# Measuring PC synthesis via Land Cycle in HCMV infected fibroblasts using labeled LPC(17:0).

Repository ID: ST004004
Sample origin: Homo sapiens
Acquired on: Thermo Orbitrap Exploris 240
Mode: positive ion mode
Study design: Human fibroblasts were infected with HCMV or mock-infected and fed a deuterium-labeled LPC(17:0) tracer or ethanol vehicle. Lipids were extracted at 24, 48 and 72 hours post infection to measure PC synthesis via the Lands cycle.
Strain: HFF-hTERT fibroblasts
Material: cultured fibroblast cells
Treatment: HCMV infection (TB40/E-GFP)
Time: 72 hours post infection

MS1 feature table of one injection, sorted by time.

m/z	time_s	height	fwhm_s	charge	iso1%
1473.9755	637	9.7e4	10	1	98
1447.0369	638	4.5e5	9	1	98
827.8441	638	1.1e5	5	1	68
754.5752	638	9.4e4	7	1	60
565.5670	638	9.1e4	6	1	44
1453.0734	638	9.0e4	8	1	65
632.6341	639	1.5e5	4	1	40
738.5434	639	1.2e5	5	1	53
1454.0022	639	1.1e5	9	1	58
660.5696	640	2.8e5	4	1	45
744.6634	640	1.7e5	4	1	64
665.5248	640	9.4e4	4	1	36
839.7895	640	1.8e5	4	-	-
1436.0402	641	1.1e5	16	-	-
533.5293	642	2.3e5	4	1	45
550.5558	642	3.0e5	5	1	40
555.5113	642	1.1e5	4	1	42
702.5436	643	1.1e5	7	1	54
1276.3533	647	2.2e5	4	1	117
810.7912	648	9.4e4	4	1	65
838.7860	649	5.4e5	6	1	61
759.6475	649	1.8e5	4	1	40
754.6922	649	8.4e5	6	1	51
1466.0085	650	1.1e5	10	1	103
874.7860	650	9.3e4	6	-	-
824.7702	650	2.8e5	4	1	43
1461.0520	650	2.5e5	8	1	117
740.6765	650	1.9e5	5	1	53
778.6922	650	1.7e5	8	1	58
862.7862	650	1.4e5	6	1	58
840.7928	650	1.1e5	7	-	-
796.7389	650	9.3e4	8	1	58
442.2948	651	9.5e4	73	1	35
451.4873	655	2.9e5	4	1	38
465.5030	655	2.2e5	4	1	37
766.6920	658	1.8e5	7	1	61
892.7386	658	1.7e5	6	1	56
976.8319	658	9.8e4	5	1	65
507.5499	659	7.5e5	4	1	45
524.5765	659	4.1e5	4	1	30
529.5319	659	3.6e5	4	1	42
608.6705	659	1.4e5	4	1	51
850.7860	659	1.4e5	8	1	65
804.7082	661	1.5e5	13	1	61
1351.3726	663	2.0e5	4	1	127
535.5449	664	1.6e5	5	1	40
552.5714	664	1.5e5	4	1	44
1350.3724	664	1.4e5	4	-	-
557.5269	664	9.8e4	4	1	40
797.6635	664	9.7e4	11	1	58
792.7078	665	4.1e5	10	1	55
876.8015	665	3.0e5	11	1	69
694.6709	665	1.4e5	4	1	47
785.6636	671	1.0e5	7	-	-
864.8014	671	3.4e5	8	1	73
850.7855	671	1.1e5	8	-	-
780.7078	672	4.2e5	7	1	66
568.3633	672	2.5e5	82	-	-
460.3057	672	1.6e5	84	1	28
578.5871	673	2.1e5	4	1	41
830.7235	673	2.0e5	8	1	68
550.3526	673	1.5e5	60	-	-
561.5605	673	1.4e5	4	1	50
823.7554	673	1.1e5	8	1	78
823.6792	674	1.4e5	9	-	-
964.8336	674	1.3e5	6	-	-
978.8481	674	1.1e6	4	1	70
818.7234	674	6.4e5	10	1	54
902.8170	674	4.4e5	17	1	74
888.8019	674	1.4e5	10	-	-
914.8163	674	1.3e5	6	1	79
936.8027	674	1.1e5	6	1	56
921.7649	674	9.5e4	4	-	-
899.7098	675	3.5e5	7	1	56
866.8159	675	2.6e5	9	1	54
811.7553	675	2.4e5	9	1	49
806.7234	678	9.6e5	9	1	62
885.6729	678	8.0e5	4	1	69
950.7952	678	6.8e5	4	1	73
863.6912	678	5.6e5	4	1	80
922.7650	678	3.8e5	4	1	66
852.8012	678	3.1e5	5	1	75
907.7283	678	2.9e5	4	1	73
811.6791	678	2.2e5	9	1	65
895.8476	678	1.7e5	9	1	62
778.7439	678	1.5e5	6	1	60
936.7787	678	1.3e5	3	1	88
699.6050	678	1.2e5	5	1	54
890.8170	678	7.1e5	9	1	70
768.7077	678	3.6e5	5	1	54
773.6627	678	1.0e5	4	1	66
850.8222	679	1.8e5	6	1	63
1425.3917	680	2.4e5	4	1	106
1424.3912	680	1.7e5	4	-	-
848.7704	680	1.0e5	10	-	-
856.7386	681	1.1e5	11	1	69
800.7577	682	9.6e4	6	1	27
883.8480	683	1.2e5	6	1	57
794.7234	684	1.1e6	7	1	54
832.7389	684	1.1e6	13	1	70
837.7704	684	2.8e5	11	1	54
865.8053	684	1.5e5	7	-	-
878.8171	684	8.5e5	7	1	67
799.6788	684	3.0e5	7	1	67
799.7547	684	1.3e5	7	-	-
916.8325	687	9.2e5	20	1	73
844.7389	687	4.2e5	14	1	73
928.8324	687	3.0e5	22	1	92
837.6946	687	3.0e5	10	1	65
479.5187	687	1.9e5	4	1	27
493.5342	687	1.6e5	4	1	32
874.7857	687	1.5e5	12	-	-
849.6948	687	1.3e5	14	1	65
870.7544	688	8.9e5	12	1	60
954.8478	688	5.7e5	9	1	70
834.7465	688	2.7e5	12	-	-
875.7101	688	1.9e5	16	1	67
940.8317	688	1.8e5	11	-	-
894.7321	688	2.6e5	3	1	60
907.8453	689	1.5e5	12	-	-
521.3665	689	1.0e5	32	-	-
830.7255	690	1.3e5	11	1	70
792.7592	691	9.7e4	4	1	70
966.8482	691	9.0e5	5	1	70
782.7233	691	7.0e5	5	1	55
825.7700	691	6.9e5	8	1	56
825.6945	691	6.7e5	8	1	65
890.8169	691	5.7e5	9	-	-
866.8174	691	5.2e5	4	1	69
909.8639	691	4.4e5	10	1	69
938.8169	691	3.9e5	6	1	60
923.7810	691	3.4e5	5	1	52
862.7860	691	2.8e5	7	-	-
979.8527	691	1.9e5	6	-	-
787.6788	691	1.3e5	5	1	68
569.3668	691	1.0e5	67	-	-
278.2454	691	9.3e4	132	-	-
901.7254	692	1.2e6	6	1	60
863.7869	692	4.6e5	9	-	-
917.6993	692	1.9e5	6	1	63
952.8324	692	1.7e5	10	1	78
859.7583	694	6.4e5	12	-	-
688.6028	694	4.3e5	4	1	59
722.7025	694	3.8e5	5	1	44
693.5580	694	2.8e5	4	1	53
863.7106	694	2.2e5	12	-	-
580.6026	694	9.5e4	6	1	45
772.6966	695	4.7e5	4	1	76
934.8682	695	1.1e5	10	-	-
858.7544	696	1.0e6	12	-	-
935.8795	696	7.4e5	8	1	67
888.8014	696	3.7e5	9	-	-
853.7176	696	3.0e5	9	1	24
856.7412	696	2.6e5	10	1	61
864.7903	696	2.3e5	10	-	-
1499.4109	696	2.2e5	4	1	107
864.7136	696	1.7e5	11	-	-
922.8685	696	1.7e5	8	-	-
1498.4095	696	1.3e5	4	-	-
563.5760	696	1.0e5	6	-	-
851.7859	696	1.2e6	9	1	55
813.7700	696	5.3e5	5	1	50
897.8634	696	4.3e5	5	1	57
818.7257	696	1.4e5	5	1	56
813.6945	697	5.2e5	6	1	56
879.8223	697	2.5e5	4	-	-
850.7865	697	1.9e5	8	-	-
851.7101	698	9.7e5	9	1	68
920.7701	698	1.6e5	8	1	78
867.6838	698	1.6e5	9	1	51
722.6806	699	2.0e5	4	1	34
1004.8641	699	1.0e5	8	1	83
664.6026	700	3.9e5	5	1	58
643.5426	700	2.0e5	5	1	47
701.6203	700	1.2e5	6	1	50
748.6965	700	3.0e5	5	1	64
620.4941	700	9.3e4	75	-	-
669.5582	701	2.9e5	6	1	45
780.7590	701	1.1e5	6	-	-
923.8795	702	8.7e5	8	1	64
840.7891	702	8.4e5	8	1	30
844.7415	702	3.0e5	9	-	-
606.6186	702	2.5e5	5	1	54
589.5920	703	1.6e5	4	1	45
839.7103	705	1.2e6	8	1	76
880.8328	705	9.9e5	5	1	74
920.8555	705	8.9e5	9	-	-
801.6943	705	4.2e5	4	1	48
876.8022	705	4.0e5	9	-	-
914.8170	705	3.7e5	9	1	75
845.7448	705	1.9e5	8	-	-
893.6994	705	1.6e5	8	1	63
855.6833	705	1.5e5	8	1	78
838.7832	705	1.2e5	8	-	-
801.7702	705	1.1e5	4	-	-
842.7956	705	9.2e4	5	-	-
959.8757	705	2.6e5	8	-	-
890.7294	705	1.3e5	8	-	-
409.1621	705	1.1e5	70	-	-
879.8568	705	1.1e5	5	-	-
619.5424	706	5.4e5	5	1	37
908.7701	706	1.3e5	8	1	81
877.8024	707	7.9e5	9	1	57
698.6816	707	1.7e5	4	-	-
719.5737	707	1.2e6	4	1	50
889.8027	707	3.5e5	9	-	-
736.6968	707	2.5e5	4	1	39
741.6297	707	2.2e5	4	1	51
652.6027	707	1.9e5	5	1	47
279.1590	707	1.8e5	49	-	-
735.5477	707	1.7e5	4	1	48
886.7317	707	1.0e5	8	-	-
968.8637	708	1.2e6	7	1	83
884.7701	708	1.1e6	6	1	59
942.8480	708	8.7e5	19	1	65
958.8712	708	8.6e5	8	-	-
902.8177	708	8.3e5	7	-	-
935.8794	708	6.7e5	6	1	67
921.8611	708	4.1e5	9	-	-
917.8363	708	4.0e5	5	-	-
784.6968	708	3.8e5	4	1	78
961.8951	708	3.7e5	9	1	57
756.6654	708	2.8e5	4	1	71
955.8512	708	2.7e5	6	-	-
359.2047	708	2.2e5	50	-	-
889.7256	708	2.0e5	8	-	-
878.8524	708	1.9e5	6	-	-
926.8009	708	1.9e5	7	-	-
770.6801	708	1.6e5	4	1	75
484.3843	708	1.6e5	9	-	-
974.8992	708	1.5e5	8	-	-
601.5221	708	1.4e5	5	-	-
927.8159	708	1.4e5	5	-	-
910.8673	708	1.3e5	11	-	-
883.7605	708	1.2e5	11	-	-
992.8643	708	1.2e5	7	-	-
934.7860	708	1.2e5	10	1	86
740.6765	708	1.1e5	6	-	-
883.8431	708	1.1e5	7	-	-
410.3476	708	1.0e5	8	-	-
537.5354	708	9.9e4	3	-	-
665.4598	708	9.5e4	8	-	-
964.7388	708	9.4e4	12	-	-
870.7564	708	6.8e5	9	1	70
657.5582	708	1.7e5	6	1	68
393.2909	708	1.1e5	8	-	-
911.8796	709	7.6e5	6	1	89
881.6994	709	2.9e5	9	1	69
832.7412	709	2.6e5	6	1	65
897.8636	709	2.1e5	6	-	-
919.7146	709	2.0e5	6	1	51
738.5437	709	9.6e4	8	-	-
892.8271	710	7.9e5	19	1	73
864.8008	710	4.4e5	8	-	-
940.8328	710	4.0e5	7	1	57
844.6873	710	1.4e5	3	-	-
895.6993	710	1.3e5	5	-	-
843.6837	710	1.2e5	6	-	-
762.2191	710	1.0e5	30	-	-
827.7101	710	1.2e6	6	1	64
867.7332	711	4.6e5	9	1	37
925.7958	711	2.3e5	8	-	-
926.8529	712	1.8e5	8	1	81
1573.4289	712	1.2e5	4	1	109
640.6027	712	1.1e6	5	1	45
724.6967	712	1.1e6	5	1	57
1268.1275	712	2.5e5	3	1	87
710.6810	712	2.1e5	4	1	51
1263.1716	712	1.3e5	4	1	96
682.6494	712	1.3e5	4	-	-
661.5321	713	1.1e5	6	1	52
1319.1469	713	1.1e5	3	-	-
695.5738	714	1.1e6	4	1	41
760.6967	714	2.6e5	4	1	57
911.7895	714	2.2e5	9	-	-
732.6653	714	2.2e5	6	1	49
702.5431	714	1.2e5	11	-	-
221.1172	714	1.0e5	26	-	-
531.2716	714	9.9e4	23	-	-
711.5478	714	9.6e4	3	-	-
765.6164	715	8.6e5	3	-	-
858.7568	715	7.8e5	8	1	59
851.7809	715	7.1e5	9	-	-
760.5854	715	5.5e5	4	-	-
910.7852	715	2.3e5	11	-	-
994.8791	715	1.7e5	8	-	-
922.7177	715	1.1e5	8	-	-
871.7046	715	1.0e5	6	-	-
514.3948	715	9.1e4	26	-	-
1007.8831	716	1.7e5	8	-	-
922.7854	717	5.5e5	6	1	69
815.7858	717	2.2e5	5	1	54
921.7139	717	1.4e5	9	-	-
891.8180	718	1.2e6	16	-	-
894.8484	718	1.2e6	4	1	87
890.8172	718	7.9e5	9	-	-
939.9017	718	4.1e5	9	1	30
815.7099	718	3.8e5	4	1	61
869.6993	718	2.8e5	8	1	85
852.7950	718	2.2e5	9	-	-
1006.8795	718	2.0e5	8	-	-
856.8109	718	1.7e5	7	-	-
899.8787	718	1.6e5	4	1	56
927.7421	718	1.5e5	6	1	66
977.9177	718	1.1e5	7	-	-
721.5892	718	2.8e5	4	1	56
716.6338	719	6.0e5	5	1	65
891.7414	719	4.3e5	14	1	83
800.7280	719	3.8e5	5	1	64
692.6342	719	3.3e5	4	-	-
697.5898	719	2.7e5	5	1	56
777.7310	719	1.6e5	6	-	-
683.5741	720	1.6e5	4	1	51
926.8985	721	9.7e5	6	-	-
884.7724	721	9.2e5	9	1	62
736.6969	721	5.7e5	4	1	47
968.8638	721	5.0e5	3	-	-
895.7154	721	4.0e5	8	1	79
678.6183	721	3.6e5	4	1	42
708.6652	721	3.5e5	4	1	49
762.7126	721	3.3e5	5	1	60
949.8047	721	2.8e5	6	1	28
912.8820	721	2.4e5	9	-	-
572.4366	721	2.2e5	17	-	-
988.9149	721	2.0e5	5	-	-
687.5469	721	1.6e5	5	1	58
1033.8983	721	1.4e5	5	-	-
722.6811	721	1.4e5	4	-	-
685.6164	721	1.3e5	4	-	-
864.8352	721	1.2e5	5	-	-
780.7439	721	1.2e5	6	-	-
740.6757	721	1.2e5	6	-	-
955.8508	721	1.1e5	9	-	-
1032.8953	721	1.1e5	6	-	-
674.5046	721	1.0e5	6	-	-
405.2101	721	9.8e4	24	-	-
633.5584	722	2.7e5	4	1	45
453.2248	722	1.2e5	140	-	-
948.8010	722	2.8e5	8	-	-
857.6999	722	1.5e5	6	1	85
589.5183	722	9.7e4	9	-	-
846.7566	723	4.8e5	5	1	56
927.9013	723	3.3e5	7	-	-
882.8266	723	2.6e5	10	-	-
947.7288	723	1.6e5	8	1	86
878.8166	723	7.3e5	6	-	-
907.8522	723	7.0e5	8	-	-
608.6336	723	1.9e5	3	-	-
883.8494	723	1.6e5	8	-	-
591.6071	723	1.4e5	6	-	-
471.2141	723	1.2e5	163	-	-
909.7135	723	9.7e4	6	-	-
1008.8950	725	3.4e5	7	1	79
924.8011	725	8.6e5	8	-	-
929.7568	725	2.1e5	7	1	56
995.8829	725	1.7e5	8	-	-
1648.4472	725	1.6e5	4	-	-
923.8777	727	6.2e5	17	-	-
925.8048	727	5.9e5	8	1	35
888.7465	727	2.8e5	5	1	39
696.6658	727	2.3e5	3	1	32
716.6343	727	2.1e5	5	1	60
929.8336	727	2.1e5	9	-	-
806.7593	727	1.7e5	8	1	67
801.7314	727	1.3e5	3	-	-
382.1706	727	1.2e5	5	-	-
866.8114	728	7.2e5	8	-	-
942.8481	728	6.0e5	5	1	62
919.8521	728	5.9e5	8	-	-
883.7147	728	5.1e5	8	1	77
989.9261	728	4.2e5	8	-	-
1291.2033	728	3.7e5	3	1	83
724.6963	728	3.1e5	4	1	63
1296.1584	728	2.9e5	4	1	101
894.8282	728	2.8e5	2	1	55
976.9146	728	2.7e5	4	-	-
935.7283	728	2.5e5	8	1	73
1504.3266	728	2.5e5	3	1	118
698.2547	728	2.4e5	7	-	-
921.7310	728	2.1e5	7	-	-
675.5490	728	2.1e5	4	1	40
1708.5414	728	1.4e5	4	-	-
941.7611	728	1.4e5	6	-	-
582.5501	728	1.3e5	3	-	-
489.4152	728	1.2e5	9	-	-
251.1642	728	1.2e5	13	-	-
575.5034	728	1.2e5	7	-	-
890.8524	728	1.1e5	8	-	-
954.8474	728	1.0e5	11	-	-
1020.8945	728	1.0e5	7	-	-
940.7597	728	9.4e4	8	-	-
692.6338	729	6.2e5	10	1	55
936.8001	729	2.4e5	6	1	92
952.7184	729	1.4e5	6	-	-
698.5923	729	1.4e5	10	-	-
363.1567	729	1.1e5	86	-	-
768.7426	729	9.9e4	3	-	-
1713.4948	729	1.4e5	6	-	-
742.6495	729	1.1e5	5	-	-
1717.5230	729	1.0e5	6	1	77
